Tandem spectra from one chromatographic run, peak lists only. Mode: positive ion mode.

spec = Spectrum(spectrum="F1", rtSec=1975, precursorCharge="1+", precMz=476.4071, data=[(209.267, 43), (321.371, 171), (347.429, 41), (364.403, 999), (365.392, 52), (420.482, 55), (458.519, 182), (459.458, 178)])

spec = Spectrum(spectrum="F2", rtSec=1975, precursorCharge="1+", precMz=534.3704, data=[(321.125, 47), (377.188, 910), (433.250, 999), (489.313, 340)])

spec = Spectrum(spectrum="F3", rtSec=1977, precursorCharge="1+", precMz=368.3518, data=[(95.086, 394), (97.101, 222), (109.101, 286), (123.117, 179), (126.091, 176), (253.252, 110), (322.347, 331), (323.331, 708), (340.357, 999), (350.341, 837)])

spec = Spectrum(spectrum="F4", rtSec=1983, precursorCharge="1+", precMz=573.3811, data=[(461.663, 152), (513.677, 102), (514.868, 87), (515.624, 269), (516.760, 123), (517.598, 148), (537.630, 124), (554.671, 381), (555.609, 999), (556.561, 187)])

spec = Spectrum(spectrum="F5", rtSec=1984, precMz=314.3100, data=[(135.132, 112), (137.162, 138), (149.165, 201), (203.050, 102), (218.276, 169), (241.306, 100), (253.201, 113), (258.728, 173), (281.314, 132), (295.852, 999)])

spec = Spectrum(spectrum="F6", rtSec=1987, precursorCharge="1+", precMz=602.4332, data=[(489.579, 106), (490.656, 69), (515.446, 999), (542.574, 61), (543.671, 59), (546.505, 50), (557.581, 68), (583.597, 123), (584.622, 420), (585.590, 212)])

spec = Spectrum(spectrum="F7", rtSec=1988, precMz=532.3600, data=[(472.560, 122), (476.541, 655), (486.670, 99), (487.717, 178), (489.595, 282), (496.741, 117), (497.551, 105), (513.660, 218), (514.682, 999), (515.630, 258)])

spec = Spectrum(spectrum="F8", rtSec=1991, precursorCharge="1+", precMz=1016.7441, data=[(227.236, 999), (228.269, 40), (255.271, 83), (271.275, 42), (359.379, 83), (773.759, 36), (998.705, 41), (999.858, 149)])

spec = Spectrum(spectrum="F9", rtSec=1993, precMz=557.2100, data=[(183.217, 131), (340.191, 144), (493.593, 54), (499.539, 49), (500.524, 81), (501.472, 95), (511.329, 74), (538.612, 214), (539.771, 632), (540.414, 999)])

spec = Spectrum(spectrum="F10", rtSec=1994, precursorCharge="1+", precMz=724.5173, data=[(196.240, 47), (210.253, 999), (210.858, 121), (599.776, 33), (625.726, 95), (626.798, 49), (630.756, 424), (705.771, 37), (706.770, 98), (707.723, 41)])

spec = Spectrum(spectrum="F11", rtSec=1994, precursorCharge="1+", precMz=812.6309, data=[(110.021, 38), (120.966, 185), (184.073, 301), (207.998, 999), (605.549, 254), (627.531, 117), (629.463, 37)])

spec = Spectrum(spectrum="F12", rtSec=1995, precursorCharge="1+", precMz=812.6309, data=[(208.206, 140), (515.530, 999), (605.776, 245), (627.810, 229), (714.718, 97), (725.729, 270), (753.757, 147), (754.882, 78), (778.759, 75), (794.804, 193)])

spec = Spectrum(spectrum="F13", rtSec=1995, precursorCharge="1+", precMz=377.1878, data=[(321.297, 999)])

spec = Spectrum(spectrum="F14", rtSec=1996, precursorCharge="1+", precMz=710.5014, data=[(195.047, 146), (196.173, 999), (196.814, 98), (569.681, 48), (691.782, 42), (692.760, 83), (693.625, 35)])

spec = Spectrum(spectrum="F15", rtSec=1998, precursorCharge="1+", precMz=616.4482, data=[(503.577, 579), (504.544, 226), (515.504, 663), (516.474, 431), (517.513, 999), (518.498, 283), (529.534, 319), (571.640, 265), (598.643, 558), (599.659, 299)])

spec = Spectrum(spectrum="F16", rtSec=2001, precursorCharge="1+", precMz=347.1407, data=[(291.191, 999), (292.007, 49), (329.411, 155)])

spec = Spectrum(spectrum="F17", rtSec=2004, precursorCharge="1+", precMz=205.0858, data=[(104.137, 77), (111.122, 63), (121.160, 114), (135.116, 649), (145.120, 95), (145.835, 92), (146.972, 113), (149.130, 999), (160.117, 85), (163.070, 430)])

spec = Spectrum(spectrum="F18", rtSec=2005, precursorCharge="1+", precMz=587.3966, data=[(475.527, 155), (515.600, 264), (529.575, 324), (530.601, 198), (531.445, 320), (542.568, 107), (551.701, 86), (568.666, 329), (569.678, 999), (570.606, 228)])

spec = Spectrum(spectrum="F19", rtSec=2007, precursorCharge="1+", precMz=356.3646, data=[(203.220, 150), (217.219, 140), (231.209, 432), (245.310, 134), (261.301, 45), (273.285, 999), (282.347, 54), (283.352, 51), (297.251, 46), (301.336, 527)])

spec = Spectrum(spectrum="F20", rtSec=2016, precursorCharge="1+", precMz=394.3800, data=[(123.166, 44), (138.151, 30), (282.328, 48), (338.391, 109), (358.412, 87), (366.429, 107), (376.439, 999), (377.397, 509)])

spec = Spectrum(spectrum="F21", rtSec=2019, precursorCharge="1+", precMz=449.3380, data=[(123.131, 321), (309.380, 98), (335.702, 87), (347.412, 174), (373.762, 134), (393.471, 999), (413.654, 660), (430.513, 441), (432.478, 446), (433.353, 277)])

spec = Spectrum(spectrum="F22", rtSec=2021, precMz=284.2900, data=[(149.076, 194), (166.194, 677), (184.218, 169), (220.266, 285), (224.258, 981), (238.105, 216), (239.185, 999), (249.167, 308), (250.106, 301), (256.299, 400)])

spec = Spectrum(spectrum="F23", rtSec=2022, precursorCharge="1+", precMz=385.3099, data=[(189.213, 106), (217.224, 999), (218.105, 48)])

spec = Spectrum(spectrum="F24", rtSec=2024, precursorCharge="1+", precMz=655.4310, data=[(543.558, 187), (581.753, 149), (595.784, 371), (597.607, 370), (599.599, 494), (619.509, 157), (623.648, 154), (636.881, 386), (637.704, 999), (638.671, 565)])

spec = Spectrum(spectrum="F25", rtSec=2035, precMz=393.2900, data=[(113.131, 169), (149.025, 341), (150.031, 248), (151.041, 226), (263.271, 102), (279.257, 123), (280.229, 351), (281.221, 491), (375.440, 999), (376.375, 537)])

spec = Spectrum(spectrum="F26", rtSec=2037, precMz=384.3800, data=[(175.172, 134), (272.281, 39), (308.275, 44), (325.296, 110), (327.319, 49), (336.735, 77), (337.395, 308), (342.380, 50), (359.446, 37), (367.379, 999)])

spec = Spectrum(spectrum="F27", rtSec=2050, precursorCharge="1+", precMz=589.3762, data=[(515.438, 224), (526.525, 471), (529.549, 441), (530.596, 999), (531.609, 324), (533.575, 216), (544.615, 387), (553.760, 212), (570.688, 300), (571.628, 926)])

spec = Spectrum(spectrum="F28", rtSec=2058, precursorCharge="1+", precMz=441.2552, data=[(275.291, 61), (315.289, 73), (327.370, 129), (329.365, 59), (339.282, 94), (355.362, 45), (367.438, 50), (385.328, 999), (395.410, 309), (423.494, 244)])

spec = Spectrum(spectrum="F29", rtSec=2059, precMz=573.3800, data=[(287.360, 42), (513.611, 45), (515.540, 103), (516.490, 48), (517.446, 225), (530.674, 59), (531.558, 110), (554.682, 158), (555.542, 999), (556.505, 59)])

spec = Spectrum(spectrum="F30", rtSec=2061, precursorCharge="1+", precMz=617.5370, data=[(530.431, 999)])

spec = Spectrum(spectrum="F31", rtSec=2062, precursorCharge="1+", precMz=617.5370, data=[(475.406, 101), (504.719, 78), (505.608, 72), (518.595, 55), (530.604, 999), (557.707, 85), (559.661, 101), (581.589, 62), (599.651, 527), (600.625, 81)])

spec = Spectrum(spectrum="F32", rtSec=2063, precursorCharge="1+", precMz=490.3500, data=[(151.138, 45), (273.178, 195), (305.228, 40), (329.217, 81), (406.483, 48), (434.371, 72), (455.449, 119), (471.575, 97), (472.666, 375), (473.479, 999)])

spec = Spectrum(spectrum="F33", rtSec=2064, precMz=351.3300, data=[(111.150, 413), (123.163, 981), (125.127, 414), (155.189, 434), (165.216, 679), (179.202, 967), (211.245, 495), (225.273, 970), (263.329, 494), (281.330, 999)])

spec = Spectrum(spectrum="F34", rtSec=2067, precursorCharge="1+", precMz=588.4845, data=[(138.183, 60), (198.934, 57), (338.133, 55), (431.234, 101), (487.297, 178), (530.430, 999), (552.181, 56)])

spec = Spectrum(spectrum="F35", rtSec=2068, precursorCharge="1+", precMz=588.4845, data=[(507.600, 74), (527.911, 71), (528.736, 108), (530.626, 538), (531.810, 70), (532.641, 62), (542.653, 76), (543.522, 999), (570.541, 709), (571.477, 139)])

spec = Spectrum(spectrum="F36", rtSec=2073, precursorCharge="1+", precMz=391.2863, data=[(113.127, 321), (149.072, 845), (149.894, 37), (167.044, 165), (261.273, 284), (279.219, 999)])

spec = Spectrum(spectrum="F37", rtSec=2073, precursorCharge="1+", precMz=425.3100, data=[(99.126, 224), (100.137, 81), (140.160, 136), (141.140, 101), (155.178, 150), (219.213, 96), (285.354, 65), (341.351, 225), (369.348, 999), (407.499, 271)])

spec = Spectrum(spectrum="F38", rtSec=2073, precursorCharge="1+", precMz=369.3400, data=[(121.028, 67), (149.060, 999), (243.174, 190), (245.154, 61), (285.186, 45), (313.180, 139), (324.326, 193), (327.079, 63), (350.343, 59), (351.342, 103)])

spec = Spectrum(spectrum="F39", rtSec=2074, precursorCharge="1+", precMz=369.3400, data=[(149.105, 238), (243.272, 999), (313.338, 343)])

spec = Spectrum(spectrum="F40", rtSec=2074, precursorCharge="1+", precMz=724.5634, data=[(100.112, 46), (109.102, 51), (116.968, 288), (120.965, 82), (184.073, 230), (195.036, 467), (227.199, 55), (283.261, 65), (518.403, 539), (630.529, 999)])

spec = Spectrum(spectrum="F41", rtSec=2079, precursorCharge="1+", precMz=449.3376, data=[(123.075, 607), (327.399, 383), (374.674, 417), (390.474, 371), (392.442, 443), (407.675, 528), (419.671, 605), (430.714, 857), (432.466, 932), (433.333, 999)])

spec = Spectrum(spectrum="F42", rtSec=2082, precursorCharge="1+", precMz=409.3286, data=[(97.136, 359), (137.034, 464), (163.212, 182), (207.174, 256), (307.371, 279), (349.416, 555), (354.336, 999), (377.456, 151)])

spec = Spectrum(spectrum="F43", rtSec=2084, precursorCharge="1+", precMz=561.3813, data=[(448.515, 130), (487.356, 139), (501.488, 216), (504.550, 108), (505.564, 235), (515.539, 92), (516.517, 196), (542.643, 237), (543.630, 999), (544.612, 121)])

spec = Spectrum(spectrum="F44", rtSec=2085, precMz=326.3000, data=[(228.277, 188), (267.326, 999), (268.306, 78)])

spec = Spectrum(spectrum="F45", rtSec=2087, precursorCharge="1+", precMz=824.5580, data=[(639.783, 648), (641.804, 204), (711.916, 154), (739.804, 170), (764.673, 367), (765.804, 560), (780.773, 270), (788.811, 247), (806.852, 999), (807.882, 415)])

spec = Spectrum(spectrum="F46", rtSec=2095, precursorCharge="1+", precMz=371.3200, data=[(111.114, 70), (129.151, 271), (147.112, 241), (241.246, 249), (259.228, 999), (260.161, 55), (329.383, 278), (354.347, 48), (355.231, 45)])

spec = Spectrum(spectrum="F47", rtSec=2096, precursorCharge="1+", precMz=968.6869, data=[(171.138, 179), (227.200, 999), (283.263, 183)])

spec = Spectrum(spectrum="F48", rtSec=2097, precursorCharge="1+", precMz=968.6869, data=[(227.229, 999), (228.009, 55), (283.317, 440), (883.712, 40), (950.810, 57), (951.847, 192)])

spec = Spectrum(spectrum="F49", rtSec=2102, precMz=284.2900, data=[(97.112, 56), (185.205, 63), (202.229, 107), (210.195, 59), (223.186, 44), (227.181, 60), (228.240, 109), (252.318, 130), (266.268, 999), (267.296, 456)])

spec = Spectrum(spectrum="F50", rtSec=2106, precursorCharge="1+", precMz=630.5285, data=[(363.404, 30), (475.583, 109), (476.563, 233), (477.569, 101), (518.578, 999), (519.542, 918), (520.181, 47), (615.701, 33)])

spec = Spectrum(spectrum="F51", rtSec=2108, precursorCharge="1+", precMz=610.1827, data=[(149.045, 418), (167.055, 174), (221.084, 525), (239.094, 327), (281.051, 228), (285.009, 934), (299.061, 516), (355.069, 999), (400.984, 199), (418.995, 188)])

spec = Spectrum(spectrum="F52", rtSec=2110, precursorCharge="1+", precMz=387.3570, data=[(177.210, 190), (219.276, 818), (257.271, 186), (303.372, 185), (312.377, 126), (329.375, 395), (331.276, 999), (332.287, 138), (345.411, 140), (370.390, 843)])

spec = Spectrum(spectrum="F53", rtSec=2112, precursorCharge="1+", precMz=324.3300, data=[(138.074, 820), (139.076, 935), (163.198, 624), (212.979, 455), (240.982, 862), (242.306, 612), (264.310, 522), (267.703, 649), (269.015, 999)])

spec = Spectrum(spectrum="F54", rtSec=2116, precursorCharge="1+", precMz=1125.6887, data=[(735.645, 999), (851.788, 890), (956.729, 653), (963.819, 744), (986.035, 554), (1014.281, 681), (1040.839, 961), (1065.871, 686), (1083.367, 745), (1108.957, 703)])

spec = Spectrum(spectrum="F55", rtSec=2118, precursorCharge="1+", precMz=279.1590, data=[(149.097, 136), (205.084, 999), (205.756, 142)])

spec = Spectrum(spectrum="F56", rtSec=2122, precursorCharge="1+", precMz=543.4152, data=[(469.658, 89), (485.554, 164), (487.570, 603), (498.759, 86), (500.586, 401), (507.732, 101), (508.608, 79), (524.672, 198), (525.659, 999), (526.550, 182)])

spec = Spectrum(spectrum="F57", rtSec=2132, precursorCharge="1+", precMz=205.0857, data=[(105.099, 440), (121.103, 999), (147.182, 440), (150.068, 533), (177.209, 750), (188.139, 957)])

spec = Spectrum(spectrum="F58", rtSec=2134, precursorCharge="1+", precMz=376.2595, data=[(291.232, 237), (302.365, 641), (313.231, 441), (318.781, 258), (341.360, 663), (359.423, 999), (363.290, 157), (367.979, 153)])

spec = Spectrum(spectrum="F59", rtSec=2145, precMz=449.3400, data=[(123.156, 999), (179.222, 314), (193.247, 223), (337.336, 328), (349.430, 410), (392.701, 436), (403.661, 578), (405.710, 635), (432.529, 461), (433.309, 499)])

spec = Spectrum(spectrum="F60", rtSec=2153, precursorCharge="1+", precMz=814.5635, data=[(184.150, 212), (565.466, 127), (629.744, 684), (655.624, 109), (673.820, 145), (695.505, 602), (754.721, 134), (778.833, 154), (780.743, 335), (796.787, 999)])

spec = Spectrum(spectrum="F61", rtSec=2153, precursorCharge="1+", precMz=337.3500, data=[(95.102, 528), (109.097, 487), (111.126, 431), (123.130, 543), (137.099, 427), (165.180, 376), (277.343, 255), (281.293, 499), (301.341, 999), (320.209, 514)])

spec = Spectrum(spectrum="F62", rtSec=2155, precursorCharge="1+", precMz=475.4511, data=[(123.133, 212), (125.163, 161), (149.134, 313), (151.193, 258), (418.744, 138), (419.437, 999), (431.655, 138), (439.676, 192), (456.683, 231), (458.529, 314)])

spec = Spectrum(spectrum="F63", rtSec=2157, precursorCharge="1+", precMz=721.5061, data=[(184.079, 539), (559.689, 206), (606.846, 218), (623.750, 328), (660.968, 234), (661.883, 217), (663.686, 544), (685.776, 198), (702.899, 531), (703.798, 999)])

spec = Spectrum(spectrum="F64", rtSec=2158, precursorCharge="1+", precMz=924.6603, data=[(171.138, 183), (227.200, 999), (283.263, 186)])

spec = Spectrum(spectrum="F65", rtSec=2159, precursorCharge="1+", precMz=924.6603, data=[(227.221, 999), (227.885, 133), (283.322, 319), (839.661, 34), (907.168, 42), (907.943, 154)])

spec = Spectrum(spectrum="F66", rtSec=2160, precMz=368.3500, data=[(95.086, 239), (97.101, 282), (109.101, 208), (111.117, 263), (270.315, 204), (282.315, 250), (298.310, 499), (310.317, 298), (340.358, 534), (350.341, 999)])

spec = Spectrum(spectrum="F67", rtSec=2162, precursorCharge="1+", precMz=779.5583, data=[(638.898, 203), (655.965, 164), (681.799, 151), (719.795, 294), (720.899, 251), (721.771, 420), (747.809, 168), (761.183, 167), (761.823, 999), (762.768, 318)])

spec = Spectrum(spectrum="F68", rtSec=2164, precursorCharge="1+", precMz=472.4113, data=[(230.236, 324), (248.138, 478), (415.482, 276), (416.471, 679), (417.474, 175), (427.516, 679), (436.662, 103), (438.724, 108), (440.657, 205), (455.536, 999)])

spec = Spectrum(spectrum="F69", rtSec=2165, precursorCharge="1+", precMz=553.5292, data=[(479.567, 96), (490.581, 94), (493.559, 190), (495.566, 358), (497.497, 984), (508.701, 175), (521.624, 104), (534.784, 146), (535.688, 999), (536.668, 499)])

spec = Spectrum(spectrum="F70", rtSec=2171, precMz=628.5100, data=[(473.572, 232), (475.571, 693), (516.540, 460), (517.555, 755), (542.849, 228), (543.724, 228), (556.714, 174), (610.745, 618), (613.655, 999), (614.688, 208)])

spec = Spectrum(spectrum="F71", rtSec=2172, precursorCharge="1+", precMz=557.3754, data=[(239.083, 104), (295.146, 302), (389.188, 245), (445.250, 999), (501.313, 312), (557.377, 33)])

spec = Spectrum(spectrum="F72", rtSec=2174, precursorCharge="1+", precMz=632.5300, data=[(432.513, 88), (433.499, 121), (434.529, 49), (477.571, 157), (478.573, 55), (489.672, 46), (519.603, 999), (520.554, 697), (545.658, 98), (546.644, 96)])

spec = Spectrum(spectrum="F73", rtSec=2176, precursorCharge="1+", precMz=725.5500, data=[(257.000, 59), (517.394, 206), (542.489, 203), (549.944, 59), (605.552, 122), (627.535, 84), (629.523, 999), (631.529, 443), (651.439, 74), (666.483, 111)])

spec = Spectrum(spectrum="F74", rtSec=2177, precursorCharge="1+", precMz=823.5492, data=[(287.120, 388), (699.950, 224), (710.831, 280), (711.867, 509), (736.762, 173), (750.455, 144), (763.814, 450), (764.753, 328), (765.817, 303), (805.778, 999)])

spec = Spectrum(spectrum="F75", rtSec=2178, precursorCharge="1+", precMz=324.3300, data=[(73.066, 100), (139.836, 217), (199.190, 120), (217.237, 153), (227.134, 155), (248.294, 96), (270.320, 121), (279.333, 999), (305.275, 230)])

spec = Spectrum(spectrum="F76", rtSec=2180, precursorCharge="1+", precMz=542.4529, data=[(385.308, 53), (387.323, 102), (413.339, 280), (430.328, 54), (456.393, 554), (469.401, 92), (471.368, 54), (499.400, 296), (527.430, 54), (542.453, 999)])

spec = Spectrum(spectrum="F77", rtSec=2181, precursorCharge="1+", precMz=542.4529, data=[(387.470, 175), (455.955, 114), (457.355, 72), (469.687, 182), (486.545, 362), (499.584, 999), (512.659, 323), (524.641, 353), (525.532, 146), (527.781, 85)])

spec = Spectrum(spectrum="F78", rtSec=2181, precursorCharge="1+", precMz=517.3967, data=[(362.407, 72), (363.391, 76), (364.401, 214), (390.432, 64), (430.657, 36), (431.481, 999), (432.186, 58), (461.474, 232), (487.543, 425), (499.565, 75)])

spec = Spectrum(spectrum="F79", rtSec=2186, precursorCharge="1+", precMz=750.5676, data=[(227.286, 211), (255.276, 222), (609.760, 166), (652.753, 212), (663.664, 999), (690.575, 346), (692.697, 748), (731.806, 184), (732.740, 674), (733.740, 189)])

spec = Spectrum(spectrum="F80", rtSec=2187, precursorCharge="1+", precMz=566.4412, data=[(479.447, 118), (481.564, 111), (506.614, 243), (510.617, 185), (521.640, 270), (530.713, 184), (531.761, 293), (547.863, 260), (548.693, 999), (549.617, 939)])

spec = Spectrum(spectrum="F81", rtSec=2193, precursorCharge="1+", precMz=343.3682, data=[(125.125, 195), (140.180, 222), (240.782, 415), (243.295, 999), (245.242, 215), (260.318, 682), (269.338, 259), (272.776, 274), (283.336, 344), (327.299, 194)])

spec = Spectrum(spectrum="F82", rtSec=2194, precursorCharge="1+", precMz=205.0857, data=[(111.073, 123), (123.153, 137), (123.838, 31), (129.098, 58), (135.157, 726), (143.190, 105), (149.179, 830), (163.163, 999), (164.109, 153), (187.198, 832)])

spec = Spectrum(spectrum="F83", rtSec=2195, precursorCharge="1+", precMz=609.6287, data=[(149.044, 178), (221.084, 226), (239.095, 134), (281.052, 111), (285.009, 331), (299.061, 152), (312.326, 228), (355.070, 999), (415.038, 125), (553.305, 143)])

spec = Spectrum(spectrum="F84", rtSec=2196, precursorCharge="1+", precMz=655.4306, data=[(543.499, 175), (570.413, 165), (581.772, 149), (595.714, 195), (597.705, 619), (599.550, 271), (614.688, 199), (616.082, 277), (636.753, 280), (637.703, 999)])

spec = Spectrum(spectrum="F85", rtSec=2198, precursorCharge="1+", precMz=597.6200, data=[(251.237, 60), (341.245, 80), (383.450, 63), (487.509, 208), (489.508, 370), (505.504, 366), (541.357, 65), (579.570, 999), (580.605, 89)])

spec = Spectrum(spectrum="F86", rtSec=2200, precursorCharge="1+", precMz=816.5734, data=[(184.165, 103), (631.804, 999), (675.846, 115), (685.909, 66), (704.868, 65), (758.775, 64), (782.784, 500), (798.872, 822), (799.951, 213), (808.457, 145)])

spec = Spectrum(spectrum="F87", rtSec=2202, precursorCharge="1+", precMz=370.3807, data=[(95.068, 103), (124.163, 209), (195.228, 121), (203.255, 106), (244.231, 149), (282.291, 109), (295.232, 202), (329.276, 455), (338.406, 104), (353.411, 999)])

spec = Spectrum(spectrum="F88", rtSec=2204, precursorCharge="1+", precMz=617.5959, data=[(199.238, 104), (283.354, 171), (505.699, 314), (557.634, 82), (559.650, 95), (561.526, 233), (572.657, 297), (581.677, 108), (599.719, 519), (600.615, 999)])

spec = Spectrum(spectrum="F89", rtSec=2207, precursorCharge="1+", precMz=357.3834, data=[(271.172, 139), (282.842, 130), (297.806, 238), (303.356, 177), (314.325, 999), (315.351, 225), (322.881, 152), (325.252, 115), (339.735, 585), (341.387, 979)])

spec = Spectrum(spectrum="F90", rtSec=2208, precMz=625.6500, data=[(341.401, 81), (493.574, 179), (551.557, 318), (562.777, 81), (565.612, 999), (567.788, 180), (569.439, 428), (589.475, 114), (607.653, 730), (608.480, 121)])

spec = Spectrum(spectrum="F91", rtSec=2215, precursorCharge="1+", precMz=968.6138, data=[(626.750, 45), (644.733, 48), (788.866, 81), (806.793, 141), (855.960, 31), (949.980, 81), (950.873, 999), (951.745, 43)])

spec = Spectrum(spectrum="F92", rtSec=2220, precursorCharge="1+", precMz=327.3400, data=[(215.070, 6), (284.295, 210), (284.331, 183), (285.298, 93), (310.311, 16), (327.338, 999)])

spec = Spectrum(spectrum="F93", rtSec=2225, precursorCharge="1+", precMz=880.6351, data=[(171.138, 108), (227.200, 999), (283.263, 105)])

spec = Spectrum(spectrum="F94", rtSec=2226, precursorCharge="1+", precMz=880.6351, data=[(227.267, 999), (228.055, 37), (283.344, 160), (862.951, 38), (863.827, 145)])

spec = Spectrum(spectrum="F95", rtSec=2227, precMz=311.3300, data=[(97.034, 70), (110.873, 59), (140.928, 127), (155.201, 237), (177.184, 220), (185.240, 274), (189.187, 313), (276.204, 283), (293.366, 999)])

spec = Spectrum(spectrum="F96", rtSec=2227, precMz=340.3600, data=[(125.155, 45), (169.190, 56), (242.305, 999), (243.056, 120), (280.323, 137), (281.247, 96), (295.359, 157), (297.316, 62), (324.185, 51), (325.265, 76)])

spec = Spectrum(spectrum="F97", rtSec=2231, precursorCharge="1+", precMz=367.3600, data=[(95.120, 298), (109.139, 402), (125.144, 411), (137.148, 471), (149.159, 803), (167.146, 294), (177.187, 408), (191.191, 999), (233.248, 278), (311.384, 393)])

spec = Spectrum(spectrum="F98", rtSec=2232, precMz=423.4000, data=[(140.135, 999), (255.200, 55), (350.430, 49), (363.436, 65), (367.393, 396), (387.448, 37)])

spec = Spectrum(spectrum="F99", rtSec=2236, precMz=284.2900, data=[(171.194, 52), (223.090, 175), (224.271, 256), (238.263, 84), (240.305, 135), (242.257, 200), (243.042, 78), (249.241, 83), (255.862, 129), (267.262, 999)])

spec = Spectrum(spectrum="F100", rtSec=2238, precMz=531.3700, data=[(457.506, 110), (471.761, 39), (474.536, 34), (475.482, 161), (512.692, 95), (513.584, 999), (514.515, 55)])

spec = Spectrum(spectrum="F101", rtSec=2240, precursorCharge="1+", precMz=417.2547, data=[(221.230, 60), (235.245, 77), (249.231, 63), (277.277, 98), (305.374, 52), (319.350, 67), (333.372, 67), (347.352, 54), (361.332, 488), (399.490, 999)])

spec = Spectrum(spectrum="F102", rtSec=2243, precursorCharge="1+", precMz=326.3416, data=[(123.055, 128), (150.171, 147), (196.984, 157), (238.257, 90), (251.196, 98), (271.263, 69), (280.350, 101), (299.671, 210), (309.372, 999), (310.113, 85)])

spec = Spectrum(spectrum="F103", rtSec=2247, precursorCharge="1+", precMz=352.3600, data=[(97.075, 202), (125.115, 114), (156.138, 225), (184.207, 466), (198.222, 497), (212.261, 705), (226.288, 835), (240.270, 797), (268.336, 999), (282.303, 924)])

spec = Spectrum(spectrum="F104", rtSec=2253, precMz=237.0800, data=[(116.968, 504), (134.979, 73), (195.036, 999), (237.083, 143)])

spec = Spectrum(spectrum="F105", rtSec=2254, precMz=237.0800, data=[(140.181, 30), (179.221, 43), (195.088, 999), (195.764, 125), (219.276, 110)])

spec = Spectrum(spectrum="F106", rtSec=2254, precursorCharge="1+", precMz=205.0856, data=[(97.027, 40), (99.090, 140), (120.996, 151), (135.143, 999), (139.962, 44), (143.029, 114), (147.157, 121), (163.141, 732), (163.926, 176), (164.810, 250)])

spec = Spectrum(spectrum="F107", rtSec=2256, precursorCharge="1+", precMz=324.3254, data=[(113.003, 263), (128.147, 212), (139.111, 122), (142.129, 265), (165.215, 194), (184.237, 173), (210.242, 148), (266.820, 131), (279.232, 999), (280.129, 152)])

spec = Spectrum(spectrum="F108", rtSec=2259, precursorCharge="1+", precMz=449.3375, data=[(151.189, 331), (165.213, 307), (375.396, 315), (389.445, 757), (393.382, 999), (403.449, 605), (404.491, 625), (413.473, 829), (432.457, 382), (433.214, 433)])

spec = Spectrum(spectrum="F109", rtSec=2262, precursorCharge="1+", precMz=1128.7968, data=[(227.253, 187), (255.294, 999), (256.197, 64), (857.834, 39), (1111.160, 46), (1112.069, 363)])

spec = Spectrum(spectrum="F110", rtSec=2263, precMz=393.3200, data=[(307.376, 62), (308.797, 52), (310.387, 60), (365.420, 999), (366.115, 54), (376.445, 225)])

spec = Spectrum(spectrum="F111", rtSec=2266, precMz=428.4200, data=[(217.221, 150), (319.112, 406), (341.189, 999), (343.377, 93), (344.359, 119), (368.448, 162), (373.436, 163), (386.466, 110), (392.661, 121), (411.497, 585)])

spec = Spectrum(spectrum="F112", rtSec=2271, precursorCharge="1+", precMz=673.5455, data=[(364.418, 49), (476.554, 999), (502.590, 131), (518.577, 42), (561.588, 320), (599.673, 39), (613.715, 271), (614.716, 65), (617.507, 530), (655.686, 80)])

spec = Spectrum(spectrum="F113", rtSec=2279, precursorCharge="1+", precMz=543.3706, data=[(479.714, 94), (483.489, 88), (485.502, 197), (486.552, 84), (487.433, 999), (497.519, 109), (498.499, 530), (524.681, 350), (525.596, 723), (526.528, 216)])

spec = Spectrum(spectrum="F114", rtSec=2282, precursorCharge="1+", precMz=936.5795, data=[(751.459, 270), (796.971, 283), (848.961, 255), (849.765, 311), (851.908, 321), (876.078, 372), (878.856, 296), (918.259, 401), (918.951, 999), (919.979, 378)])

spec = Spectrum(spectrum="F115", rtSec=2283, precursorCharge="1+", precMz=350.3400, data=[(98.103, 35), (112.118, 999), (179.233, 41), (182.174, 84), (238.287, 245), (248.286, 31), (253.285, 56), (267.288, 32), (333.390, 168)])

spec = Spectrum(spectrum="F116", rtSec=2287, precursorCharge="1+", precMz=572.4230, data=[(512.399, 71), (513.613, 61), (514.564, 999), (515.542, 158), (516.531, 106), (536.781, 79), (553.737, 207), (554.726, 554), (555.628, 142), (563.364, 57)])

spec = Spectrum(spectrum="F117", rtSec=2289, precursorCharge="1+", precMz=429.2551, data=[(311.295, 62), (317.130, 69), (318.134, 96), (342.018, 51), (359.030, 48), (360.029, 151), (373.193, 368), (374.196, 999), (412.363, 44), (429.255, 494)])

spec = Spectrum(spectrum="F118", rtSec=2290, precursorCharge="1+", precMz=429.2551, data=[(319.205, 41), (321.121, 77), (341.173, 67), (342.167, 298), (343.322, 30), (373.327, 397), (374.342, 999)])

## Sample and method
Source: Homo sapiens
MS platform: LTQ Orbitrap Velos
Run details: method: lipidomics LC-MS/MS positive mode, HSS T3 column, LTQ Orbitrap Velos; time: 12 h; material: primary human airway epithelial cells; treatment: mock infection
Project: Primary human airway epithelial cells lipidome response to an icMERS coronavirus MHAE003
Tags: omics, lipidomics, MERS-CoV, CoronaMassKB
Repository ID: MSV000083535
